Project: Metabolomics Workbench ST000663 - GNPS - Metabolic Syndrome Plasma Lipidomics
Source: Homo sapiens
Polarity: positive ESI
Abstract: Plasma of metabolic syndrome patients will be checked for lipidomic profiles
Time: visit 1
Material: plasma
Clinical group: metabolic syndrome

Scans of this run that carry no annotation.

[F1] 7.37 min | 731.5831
strong (40-100%): 590.5545, 731.5769 | medium (10-40%): 184.0732 | weak (0-10%): 337.2725, 338.2769, 339.2814, 340.2883, 392.2903, 393.2893, 394.3038, 395.3015, 588.5523, 589.5472, 589.5647, 671.4305

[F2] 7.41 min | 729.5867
strong (40-100%): 337.2737, 338.2767, 392.2914, 393.2944, 588.5435 | medium (10-40%): 339.2891 | weak (0-10%): 184.0750, 263.2348, 294.3133, 295.3182, 307.2803, 307.2976, 308.3086, 340.2946, 347.2227, 390.2747, 391.2792, 426.7950, 427.2917, 460.2767, 461.2698, 461.2908, 506.3638, 570.5370, 587.5417, 711.5390, 711.5654, 727.2068

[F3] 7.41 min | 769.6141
strong (40-100%): 628.6024, 769.6042 | medium (10-40%): 610.5889 | weak (0-10%): 184.0737, 185.0767, 262.2495, 311.2918, 312.2903, 628.5342, 708.5864, 751.6082, 752.5783

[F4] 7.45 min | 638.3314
strong (40-100%): 621.3162 | medium (10-40%): 509.1989, 565.2402, 638.3327 | weak (0-10%): 223.0566, 453.1373

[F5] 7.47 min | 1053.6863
strong (40-100%): 1018.6475, 1053.6835 | medium (10-40%): 219.1734, 582.3143, 800.4784, 962.5820, 1036.6528 | weak (0-10%): 211.1319, 369.2408, 453.2902, 526.2505, 602.3553, 604.2948, 660.3569, 738.3340, 744.4236, 752.4501, 808.5148, 818.4849, 822.4701, 850.4440, 850.4684, 878.5201, 906.5273, 924.5414, 934.5750, 980.5982, 1000.6749

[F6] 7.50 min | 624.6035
strong (40-100%): 589.5053, 624.5999 | medium (10-40%): 59.0628, 338.2751, 607.5254 | weak (0-10%): 163.1547, 264.2747, 264.2908, 325.2678, 325.2777, 326.2647, 327.2909, 337.2582, 337.2790, 588.4980, 589.6034

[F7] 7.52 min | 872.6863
strong (40-100%): 814.6263 | medium (10-40%): 184.0722 | weak (0-10%): 813.5496

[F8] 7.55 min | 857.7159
strong (40-100%): 799.6639 | medium (10-40%): 184.0737, 857.7118 | weak (0-10%): 797.6385

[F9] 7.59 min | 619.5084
strong (40-100%): 619.5061 | medium (10-40%): 297.1467, 563.4409 | weak (0-10%): 189.0948, 217.1216, 241.0860, 243.1079, 269.1251, 269.1540, 299.1675, 311.2519, 339.2913, 353.2178, 414.3443, 507.3765, 507.3902, 562.4160, 562.4446, 575.4867, 602.3130

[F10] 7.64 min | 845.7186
strong (40-100%): 787.6677 | medium (10-40%): 184.0737, 845.7122

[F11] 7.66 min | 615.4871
strong (40-100%): 615.4955 | medium (10-40%): 358.0660, 359.0717 | weak (0-10%): 222.0797, 494.0706

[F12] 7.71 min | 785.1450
strong (40-100%): 184.0742 | weak (0-10%): 124.9992

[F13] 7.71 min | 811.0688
strong (40-100%): 627.5851, 751.5784 | medium (10-40%): 184.0725 | weak (0-10%): 626.5686, 626.5887, 630.6192, 750.5693, 752.5717, 808.0242

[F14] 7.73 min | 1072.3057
strong (40-100%): 1072.3059 | medium (10-40%): 355.0681, 371.1010 | weak (0-10%): 221.0850, 223.0624, 281.0533, 295.1040, 297.0746, 299.0648, 341.0136, 359.0267, 429.0851, 445.1183, 503.1052, 519.1252, 577.1269, 652.5910, 663.4437, 664.4240, 664.4604, 776.6024, 776.6389, 799.1817, 815.1869, 1021.2242, 1037.2528, 1037.3040

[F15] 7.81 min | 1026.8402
strong (40-100%): 601.5168, 636.5553 | medium (10-40%): 337.2735, 391.2832, 619.5242, 1026.8302 | weak (0-10%): 149.0237, 199.1333, 261.1441, 279.1632, 339.2908, 813.6914

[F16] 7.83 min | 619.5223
strong (40-100%): 601.5319

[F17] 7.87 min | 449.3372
strong (40-100%): 59.0632, 449.3308 | weak (0-10%): 418.8337, 419.3422

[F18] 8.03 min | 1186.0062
strong (40-100%): 591.4930, 617.5065 | medium (10-40%): 1186.0166

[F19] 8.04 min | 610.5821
strong (40-100%): 236.2449, 264.2675, 339.2977, 355.0796, 575.5027 | medium (10-40%): 221.0854, 266.9956, 400.9854, 489.0531 | weak (0-10%): 281.0576, 336.1210

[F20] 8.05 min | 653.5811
strong (40-100%): 653.5824 | medium (10-40%): 59.0633, 620.5099 | weak (0-10%): 59.0851, 298.1600, 337.2657, 338.2772, 339.2927, 356.2932, 382.3249, 564.4677, 603.5208, 603.5374, 635.6263

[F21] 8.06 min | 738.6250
strong (40-100%): 738.6227 | medium (10-40%): 369.3500, 439.3393, 465.3529, 467.3694, 493.3850, 549.4817 | weak (0-10%): 155.1131, 280.2585, 313.2834, 439.2999, 440.2988, 465.3098, 493.4120, 577.5200, 618.5143, 678.4551, 678.4753, 678.5129, 679.5271, 703.5828, 721.5727

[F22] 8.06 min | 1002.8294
strong (40-100%): 391.2824, 577.5148, 612.5533 | medium (10-40%): 149.0233, 313.2725, 339.2866, 1002.8165 | weak (0-10%): 167.0327, 261.1498, 279.1586, 408.3050, 595.5272

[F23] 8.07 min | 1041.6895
strong (40-100%): 219.1734, 731.0879, 899.5488, 1041.6847 | medium (10-40%): 564.2256, 620.2943, 658.2708, 730.5856, 782.4081, 825.5502, 838.4551 | weak (0-10%): 163.1088, 384.1873, 398.1742, 458.1892, 514.2606, 577.5035, 602.2166, 676.3452, 714.3253, 726.3388, 731.5842, 744.0891, 752.4625, 770.3970, 808.5316, 838.4781, 892.6065

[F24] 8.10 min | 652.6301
strong (40-100%): 617.5506, 652.6257 | medium (10-40%): 355.2849, 355.3206, 407.3142, 634.6145 | weak (0-10%): 59.0629, 268.2632, 337.2719, 339.2828, 340.2953, 353.2733, 354.3099, 379.2639, 379.2842, 379.3065, 381.2972, 547.4597, 547.4855, 575.4987, 575.5182, 616.6085, 617.6130, 634.6450, 635.3776, 635.3883, 635.4986, 635.5335

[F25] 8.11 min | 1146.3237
strong (40-100%): 1146.3176 | medium (10-40%): 355.0707, 371.0993, 1111.2881 | weak (0-10%): 221.0840, 266.9979, 281.0497, 285.0020, 299.0641, 341.0187, 359.0265, 415.0355, 429.0899, 445.1207, 503.1062, 519.1219, 519.1417, 577.1246, 835.1621, 835.6547, 836.1526, 1095.2457

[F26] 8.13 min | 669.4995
strong (40-100%): 669.5022 | weak (0-10%): 163.1100, 175.1192, 241.0959, 279.0873, 391.1997, 403.1898, 427.3806, 427.3959, 667.3739

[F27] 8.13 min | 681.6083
strong (40-100%): 664.4565 | medium (10-40%): 496.2739, 552.3324, 608.3896 | weak (0-10%): 59.0630, 439.1972, 495.2527, 495.2791, 551.3184, 610.6097, 663.4504

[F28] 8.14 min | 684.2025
strong (40-100%): 684.2021 | medium (10-40%): 341.0171, 355.0678, 429.0880 | weak (0-10%): 147.0650, 149.0440, 207.0320, 221.0835, 225.0433, 266.9992, 281.0516, 295.0997, 299.0629, 324.9875, 359.0284, 400.9799, 475.0018, 489.0584, 651.1370

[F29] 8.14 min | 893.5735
strong (40-100%): 893.5740 | medium (10-40%): 219.1744, 255.1369, 764.4229, 876.5591 | weak (0-10%): 86.0973, 163.1082, 199.0728, 658.3734, 820.4499, 820.4858, 820.5307, 828.6625, 833.4329, 876.5197, 876.5967

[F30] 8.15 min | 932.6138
strong (40-100%): 219.1726, 255.1385, 876.5519, 932.6235 | medium (10-40%): 199.0751, 311.2036, 367.2564, 658.3734, 764.4184, 820.4654, 820.4990 | weak (0-10%): 88.1139, 199.1392, 203.1393, 311.1807, 599.4974, 764.4480

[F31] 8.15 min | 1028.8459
strong (40-100%): 391.2842, 603.5331, 638.5690 | medium (10-40%): 339.2894, 1028.8451 | weak (0-10%): 149.0228, 167.0345, 261.1495, 279.1588, 337.2741, 341.3079, 408.3123, 621.5435

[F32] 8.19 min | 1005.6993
strong (40-100%): 1005.7064 | medium (10-40%): 219.1745, 255.1385, 311.2009, 876.5527, 932.6171, 988.6727, 988.7673 | weak (0-10%): 199.0713, 199.0853, 203.1423, 255.1636, 282.2795, 283.2848, 306.2834, 367.2659, 423.3190, 585.5274, 600.4973, 609.5020, 658.3815, 714.4723, 764.4119, 820.4810, 932.5862, 945.6705, 952.7734, 975.5963

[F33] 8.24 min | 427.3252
strong (40-100%): 427.3270 | medium (10-40%): 162.9503, 418.3227, 418.3313 | weak (0-10%): 264.2658, 424.3658

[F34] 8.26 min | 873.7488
strong (40-100%): 815.6984 | medium (10-40%): 184.0733, 873.7490

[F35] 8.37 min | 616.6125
strong (40-100%): 262.2522 | medium (10-40%): 250.2502, 280.2652, 314.2765, 341.3019, 342.3058, 581.5364, 598.5956 | weak (0-10%): 240.2384, 264.2596, 264.2710, 313.2709, 315.2832, 343.3060, 343.3200, 580.5261, 586.5964

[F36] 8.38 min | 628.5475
strong (40-100%): 355.2839, 411.3432, 593.5458, 628.5458 | medium (10-40%): 371.0995, 383.3091, 439.3990, 467.4080, 523.4717 | weak (0-10%): 71.0865, 211.2049, 239.2420, 267.0164, 297.0803, 309.2807, 313.2784, 355.0563, 355.0675, 355.2617, 355.3233, 355.3314, 382.1015, 383.3315, 429.0896, 467.3871, 495.4457, 523.4354, 551.5029

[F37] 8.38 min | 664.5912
strong (40-100%): 629.5482, 664.5850 | medium (10-40%): 262.2524, 341.3113, 367.3180, 496.2691, 552.3451, 608.3903, 616.6077, 628.5972, 646.6038, 646.6274, 647.5389 | weak (0-10%): 252.2724, 264.2752, 271.2464, 280.2632, 289.2433, 291.2607, 337.2631, 339.2820, 339.2963, 345.2762, 363.2957, 365.3145, 439.1956, 495.2572

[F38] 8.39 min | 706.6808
strong (40-100%): 706.6726 | medium (10-40%): 59.0632 | weak (0-10%): 184.0642, 591.5848, 647.5555

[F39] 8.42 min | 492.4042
strong (40-100%): 102.1281 | medium (10-40%): 251.0489, 363.1658, 363.1743, 419.2308, 475.2962, 492.4058 | weak (0-10%): 60.0808, 100.1145, 307.1085, 363.1991, 419.2545, 475.2617

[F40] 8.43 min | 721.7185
strong (40-100%): 721.7108 | medium (10-40%): 59.0623, 88.1132, 264.2676, 313.1424, 314.1470, 392.2838, 580.5273, 580.5458, 604.6160, 616.6085, 622.6207, 630.6057, 634.6208, 648.6201, 661.5038 | weak (0-10%): 89.8712, 184.0761, 262.2523, 330.2716, 339.2914, 369.3521, 579.5448, 604.5796, 616.5906, 703.5792, 704.7008

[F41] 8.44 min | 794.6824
strong (40-100%): 794.6863 | medium (10-40%): 264.2674 | weak (0-10%): 165.1298, 184.0751, 282.2724, 404.3637, 493.3850, 495.3698, 496.4028, 503.4055, 519.4033, 521.3623, 521.3847, 521.4135, 575.5087, 576.5198, 577.5089, 614.6148, 614.6458, 653.5500, 717.2698, 734.4982, 759.6394, 759.6691

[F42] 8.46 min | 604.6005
strong (40-100%): 264.2682, 604.5980 | medium (10-40%): 586.5877 | weak (0-10%): 252.2706, 282.2802, 340.3560, 574.5889

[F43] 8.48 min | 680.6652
strong (40-100%): 680.6650 | medium (10-40%): 59.0630, 607.3946, 663.4509 | weak (0-10%): 264.2686, 381.3038, 383.3307, 409.3418, 439.1924, 439.2171, 491.4203, 495.2668, 551.3304, 575.5038, 604.6113, 645.5712, 662.6368, 678.4667

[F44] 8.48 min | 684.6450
strong (40-100%): 684.6375 | medium (10-40%): 341.0164, 666.6508 | weak (0-10%): 88.0780, 88.1141, 135.0642, 177.1052, 203.0859, 207.0674, 264.2598, 282.2908, 294.1528, 295.1061, 334.2971, 355.0784, 385.3059, 391.2882, 429.0827, 546.2856, 605.6135, 648.5925, 666.6188, 667.2972, 667.5779

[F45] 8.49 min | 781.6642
strong (40-100%): 721.5211, 721.5844 | medium (10-40%): 184.0717, 321.2005, 661.5013, 719.4708, 720.5956, 721.5527, 764.5282, 764.6340 | weak (0-10%): 306.2743, 339.2221, 361.2872, 404.3176, 422.3284, 481.3919, 507.3949, 507.4226, 508.3942, 510.4373, 630.6108, 722.5328, 724.6474, 746.6323, 764.5075, 764.6234

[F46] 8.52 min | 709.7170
strong (40-100%): 709.7144 | medium (10-40%): 88.1132, 604.5961, 622.6160 | weak (0-10%): 59.0629, 264.2709, 431.3470, 504.4106, 586.5840, 604.6179, 630.6193, 632.6304, 633.5449, 648.6262, 664.4670, 692.4890

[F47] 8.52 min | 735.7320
strong (40-100%): 735.7342 | medium (10-40%): 88.1127, 630.6145 | weak (0-10%): 184.0714, 185.0739, 264.2664, 282.2728, 430.3784, 600.6071, 612.6188, 622.6227, 648.6108, 648.6362, 675.5322

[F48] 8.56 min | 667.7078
strong (40-100%): 632.5658 | medium (10-40%): 339.2899, 340.2928, 367.3187, 368.3239 | weak (0-10%): 342.3033, 366.3021, 604.5928, 604.6193, 622.6065, 631.5674, 649.6281, 650.5768, 667.7164

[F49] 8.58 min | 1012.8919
strong (40-100%): 604.5997, 622.6122 | weak (0-10%): 236.2402, 264.2666, 350.3366, 391.2772, 402.2401, 445.3581, 586.5882, 602.6420, 622.6519, 654.6286, 670.6091, 705.4792, 731.4888, 796.6401, 927.6485, 952.5533, 952.6252, 952.6976, 954.7412, 970.6938, 995.7199, 995.7682, 1012.8782

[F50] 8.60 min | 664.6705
strong (40-100%): 664.6646 | medium (10-40%): 59.0630, 646.6346 | weak (0-10%): 261.2556, 266.2879, 273.1626, 278.2821, 279.2866, 280.2912, 298.2978, 339.2868, 370.3564, 392.3943, 440.2047, 495.2711, 552.3276, 577.4066, 606.6203, 608.3910, 614.6241, 616.6114, 628.6096, 628.6411, 629.5252, 629.5510, 647.5441, 647.6072, 647.6849

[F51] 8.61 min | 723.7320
strong (40-100%): 369.3512, 370.3559, 723.7331 | medium (10-40%): 88.1133, 618.6041, 618.6305, 624.6281, 632.6249, 636.6299, 688.5678, 706.5045 | weak (0-10%): 76.0762, 81.0715, 102.1270, 147.1192, 161.1326, 193.1950, 233.2213, 278.2807, 282.2743, 283.2064, 302.2231, 320.2359, 606.6089, 607.3819, 663.4592, 705.4902, 706.5889
